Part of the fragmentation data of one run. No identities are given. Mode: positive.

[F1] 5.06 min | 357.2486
86.095 5
88.113 4
93.068 1
100.112 6
101.114 1
118.918 2
133.066 9
136.930 1
162.945 27
209.124 1
222.026 4
228.134 3
236.238 8
239.137 1
264.268 5
264.279 1
294.205 4
340.327 3
342.242 3
348.243 28
357.249 100

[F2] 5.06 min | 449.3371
59.063 57
100.112 1
298.283 2
350.205 1
350.341 34
350.376 1
366.227 2
449.338 100

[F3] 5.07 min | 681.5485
59.063 1
184.068 1
223.051 1
279.117 1
335.172 1
433.153 2
453.121 1
468.476 3
474.472 1
492.473 1
498.489 12
509.183 2
565.250 3
621.309 19
622.313 1
622.479 28
639.323 3
681.549 100

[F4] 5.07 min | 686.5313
86.095 1
184.073 37
185.073 2
474.479 2
492.479 2
514.461 24
515.475 2
587.324 2
638.445 39
638.497 2
656.994 5
657.530 1
669.417 5
669.464 3
669.502 3
675.542 100
676.525 3
676.550 2
686.528 57

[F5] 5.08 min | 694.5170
184.073 1
236.236 1
252.237 1
253.250 1
280.263 2
346.014 1
445.382 1
448.777 3
474.467 8
492.476 7
579.535 29
624.379 1
628.407 1
635.449 2
654.419 3
664.972 7
677.434 1
692.295 1
694.515 100

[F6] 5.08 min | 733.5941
184.073 26
675.542 100
733.590 21

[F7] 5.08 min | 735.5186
100.112 1
184.072 29
185.076 6
186.076 3
340.300 1
415.316 2
459.772 2
514.461 5
616.172 9
617.177 40
638.444 10
654.411 4
659.533 2
675.194 2
675.243 8
675.509 4
675.967 4
676.453 3
676.477 2
676.547 16
677.549 100
697.519 19
698.516 3
705.505 10

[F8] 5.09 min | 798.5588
149.024 3
167.032 1
184.073 17
261.144 1
279.164 1
391.284 14
496.337 3
538.522 1
556.531 2
615.492 1
638.452 1
639.465 1
697.521 4
698.524 1
713.492 1
739.419 1
780.551 51
798.556 100

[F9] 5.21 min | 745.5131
163.109 1
184.073 5
219.174 15
220.178 7
449.203 1
633.335 5
642.423 14
686.442 1
687.540 1
689.399 6
701.559 3
709.550 2
713.485 100
745.512 35

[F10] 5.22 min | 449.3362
59.063 68
100.111 1
112.075 1
162.945 1
192.119 1
350.340 36
366.216 2
419.242 10
431.370 2
449.340 100

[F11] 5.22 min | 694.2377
55.059 1
83.087 2
100.113 28
579.535 14
634.147 1
692.046 1
694.239 100

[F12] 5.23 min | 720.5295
100.114 4
184.073 5
185.074 1
262.255 1
280.263 1
346.011 1
415.178 1
461.787 1
500.481 7
518.492 7
519.482 1
621.280 1
621.344 28
650.412 1
654.410 1
654.436 1
680.431 3
690.994 5
691.499 1
718.243 1
720.530 100

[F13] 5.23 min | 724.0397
86.097 1
146.981 3
500.480 2
501.475 2
540.472 74
541.476 59
664.465 86
665.469 100
722.260 1
724.036 14

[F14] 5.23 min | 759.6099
184.073 25
683.542 1
701.557 100
759.604 19

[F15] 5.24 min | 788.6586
184.072 23
599.503 2
683.547 1
701.556 100
730.543 1
770.558 4
788.664 5

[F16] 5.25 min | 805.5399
184.073 4
186.082 1
413.265 2
414.261 3
414.274 1
415.248 2
415.273 1
540.472 9
622.485 1
642.425 2
646.185 2
664.465 23
704.493 1
706.524 1
707.567 1
715.505 1
723.540 77
725.549 1
743.525 1
746.482 2
747.554 1
787.514 1
787.558 1
788.513 2
805.544 100

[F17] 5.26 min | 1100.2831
540.472 3
621.360 1
664.474 10
723.540 61
724.551 21
776.497 7
996.471 1
1038.485 2
1100.286 100

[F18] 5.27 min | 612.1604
207.033 15
223.063 27
248.986 1
265.013 1
265.024 1
266.999 8
280.158 2
281.051 93
297.081 60
299.063 9
341.022 1
355.070 96
371.101 8
373.079 8
595.137 21
612.161 100

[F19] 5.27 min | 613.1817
73.049 2
207.032 15
208.034 9
223.064 30
224.065 15
248.986 2
265.016 1
266.020 4
266.997 9
268.003 8
281.051 96
282.051 84
297.084 53
298.084 53
299.064 6
300.061 8
355.068 61
356.072 100
371.102 8
372.101 6
372.122 2
373.079 7
374.073 2
374.087 3
506.084 3
578.130 2
595.123 2
596.136 34

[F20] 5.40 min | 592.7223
100.115 100
104.107 43
181.022 37
195.128 78
240.090 14
240.105 43
575.494 67

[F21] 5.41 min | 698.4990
100.108 2
119.086 8
133.067 1
221.091 1
337.292 2
413.332 4
518.488 1
519.367 1
521.161 1
594.174 3
616.494 2
638.161 21
638.415 1
639.447 3
639.497 2
653.438 15
653.471 5
696.277 2
698.505 100

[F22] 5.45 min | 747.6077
184.073 40
491.362 1
575.510 2
689.556 100
729.595 2
747.598 81

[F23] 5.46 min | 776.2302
73.049 1
147.066 3
149.044 2
184.073 1
207.032 4
221.083 3
223.063 14
266.999 15
281.051 39
297.082 15
315.091 1
326.967 2
341.017 31
355.069 75
371.100 88
389.111 6
415.036 7
429.087 48
445.119 52
503.106 36
519.136 14
593.450 3
617.174 3
717.440 4
725.162 3
741.192 35
773.744 1
776.227 100

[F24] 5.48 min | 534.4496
88.077 17
88.114 31
100.120 2
106.086 5
133.090 2
165.090 3
397.036 2
427.090 1
439.116 2
439.134 2
499.220 4
516.476 1
517.238 2
534.443 100

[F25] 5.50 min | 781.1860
184.073 46
185.077 5
356.066 1
357.068 3
358.069 2
372.104 1
373.097 3
374.098 3
375.097 1
431.090 1
432.094 2
448.116 2
508.113 1
746.199 2
779.077 2
781.191 100

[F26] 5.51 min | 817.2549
59.063 7
179.106 4
184.073 11
219.175 11
233.192 1
470.227 3
614.178 1
632.321 1
688.389 2
730.533 100
744.464 1
752.524 1
754.515 1
776.525 1
800.518 10
817.253 96

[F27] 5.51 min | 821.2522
59.063 6
59.073 1
184.071 3
502.322 2
547.465 2
617.178 5
618.175 2
618.205 3
637.467 2
638.493 3
694.447 2
730.529 10
730.574 2
734.547 3
741.521 3
741.539 2
749.528 2
752.487 2
752.527 9
753.511 4
753.540 3
762.454 6
762.487 2
763.559 5
763.581 4
776.518 2
803.550 5
821.252 100

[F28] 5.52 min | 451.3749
57.073 3
59.063 8
71.086 3
100.113 4
151.077 7
165.089 11
177.091 9
179.107 4
191.108 4
193.122 3
205.121 5
233.153 3
235.174 3
261.174 4
265.183 5
279.191 5
293.208 10
307.232 5
321.233 8
335.255 4
352.223 7
352.357 100
373.319 4
391.317 8
409.334 22
409.354 5
433.404 4
451.377 77

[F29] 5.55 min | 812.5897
184.072 18
339.293 1
340.289 2
341.302 2
569.441 1
625.516 6
626.519 9
627.522 29
693.425 1
752.514 6
754.533 100
794.602 7
795.516 1
795.568 1

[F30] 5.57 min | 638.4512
88.077 7
88.114 84
223.051 3
271.205 2
279.115 3
335.177 4
439.204 3
453.119 5
495.262 4
509.183 20
551.330 6
565.245 16
621.308 100

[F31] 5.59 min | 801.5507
163.112 1
203.143 11
219.174 100
219.793 4
219.926 1
220.029 4
220.143 6
220.256 1
560.274 2
566.356 3
616.336 3
672.397 3
728.461 13
784.520 42
798.989 3
801.547 54

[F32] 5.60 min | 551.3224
251.041 1
327.079 20
383.138 29
439.201 75
495.266 49
549.555 1
551.325 100

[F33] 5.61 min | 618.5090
55.066 1
83.090 1
88.080 2
88.113 9
100.114 11
141.019 2
159.027 1
385.330 17
419.215 1
419.235 1
519.413 9
562.344 2
562.386 7
562.413 3
600.461 4
618.505 100

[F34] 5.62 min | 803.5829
184.073 1
203.143 4
204.147 3
219.174 100
220.177 89
221.180 34
413.266 1
620.472 4
674.404 2
729.467 2
730.466 8
744.464 4
785.521 1
786.529 46
800.986 2

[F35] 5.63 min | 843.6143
59.064 6
184.074 11
756.551 100

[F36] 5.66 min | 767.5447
100.112 1
119.088 1
146.979 1
184.072 10
185.077 1
339.292 1
502.335 1
573.482 1
583.498 1
584.484 2
595.443 1
595.469 3
626.520 2
668.444 2
668.474 2
708.492 4
714.517 3
719.455 5
732.525 1
750.532 1
750.555 1
756.548 34
757.551 3
765.102 1
767.551 100

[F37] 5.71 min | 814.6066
184.073 12
631.466 2
755.457 2
756.550 100
814.598 29

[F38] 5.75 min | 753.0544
146.981 2
184.073 40
524.317 2
542.488 15
597.478 2
619.469 18
666.478 28
667.453 1
685.583 2
703.572 85
704.580 8
723.044 2
725.554 100
726.522 1
726.561 6
727.567 1
743.462 16
744.460 3
753.045 23

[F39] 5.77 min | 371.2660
57.074 1
58.066 2
86.098 5
93.079 1
95.088 2
101.056 1
104.109 2
111.039 2
118.921 7
129.053 5
135.919 2
162.949 23
222.012 4
222.031 2
239.143 3
264.273 17
264.290 2
294.205 3
362.260 44
371.266 100

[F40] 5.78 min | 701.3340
86.098 7
184.075 100
684.482 18
699.282 12

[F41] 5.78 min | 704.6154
86.098 4
104.108 1
125.000 10
166.062 2
184.072 100
184.961 2
185.075 46
503.499 2
627.490 1
686.565 18
702.327 7

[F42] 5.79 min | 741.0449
184.073 35
487.301 1
542.482 10
542.503 10
551.507 3
552.505 4
558.466 6
595.465 10
599.467 1
666.481 40
667.471 5
682.456 27
685.572 2
703.555 18
703.578 34
704.575 6
719.452 17
724.553 2
725.555 100
726.535 3
741.052 26

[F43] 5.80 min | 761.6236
184.073 25
703.571 100
761.617 23

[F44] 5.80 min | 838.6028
184.073 11
653.539 1
780.551 100
838.600 23

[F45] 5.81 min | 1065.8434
184.072 13
542.493 2
666.479 12
703.573 100
704.575 8
725.555 67
726.555 3
782.553 1
1065.848 30

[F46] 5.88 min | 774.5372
146.982 6
184.072 95
185.077 7
496.338 6
502.356 4
583.473 5
583.493 3
585.480 5
589.498 7
589.529 5
591.491 6
614.181 6
615.170 8
615.191 5
616.173 3
621.472 19
707.472 9
715.448 3
716.553 26
744.555 100
745.460 19
745.552 4
756.565 5
757.545 7
766.533 98
767.538 8
769.527 3
770.573 3

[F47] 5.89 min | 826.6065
184.072 56
391.282 3
436.340 7
459.277 3
502.321 2
643.444 2
766.514 2
768.551 100
782.571 10
806.575 3
808.580 5
823.932 2

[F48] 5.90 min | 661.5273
264.268 10
280.260 3
502.497 34
520.506 100
600.477 5
643.513 15
661.524 76

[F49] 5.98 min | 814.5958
184.073 24
341.304 4
342.309 5
343.310 3
627.533 14
628.537 18
629.539 100
673.517 9
754.537 3
756.547 33

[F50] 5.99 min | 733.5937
86.098 2
125.000 6
184.073 100
185.076 43
497.343 2
731.209 10

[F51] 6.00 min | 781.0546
125.000 3
146.981 3
184.072 100
185.074 7
476.325 2
477.309 3
478.330 5
549.459 2
549.489 4
550.322 7
571.473 5
572.463 6
624.499 5
645.467 5
645.482 8
646.481 9
682.453 2
695.460 6
696.450 2
732.554 69
733.553 59
734.539 2
754.533 63
755.534 68
756.553 5
769.484 6
770.473 10
781.047 47

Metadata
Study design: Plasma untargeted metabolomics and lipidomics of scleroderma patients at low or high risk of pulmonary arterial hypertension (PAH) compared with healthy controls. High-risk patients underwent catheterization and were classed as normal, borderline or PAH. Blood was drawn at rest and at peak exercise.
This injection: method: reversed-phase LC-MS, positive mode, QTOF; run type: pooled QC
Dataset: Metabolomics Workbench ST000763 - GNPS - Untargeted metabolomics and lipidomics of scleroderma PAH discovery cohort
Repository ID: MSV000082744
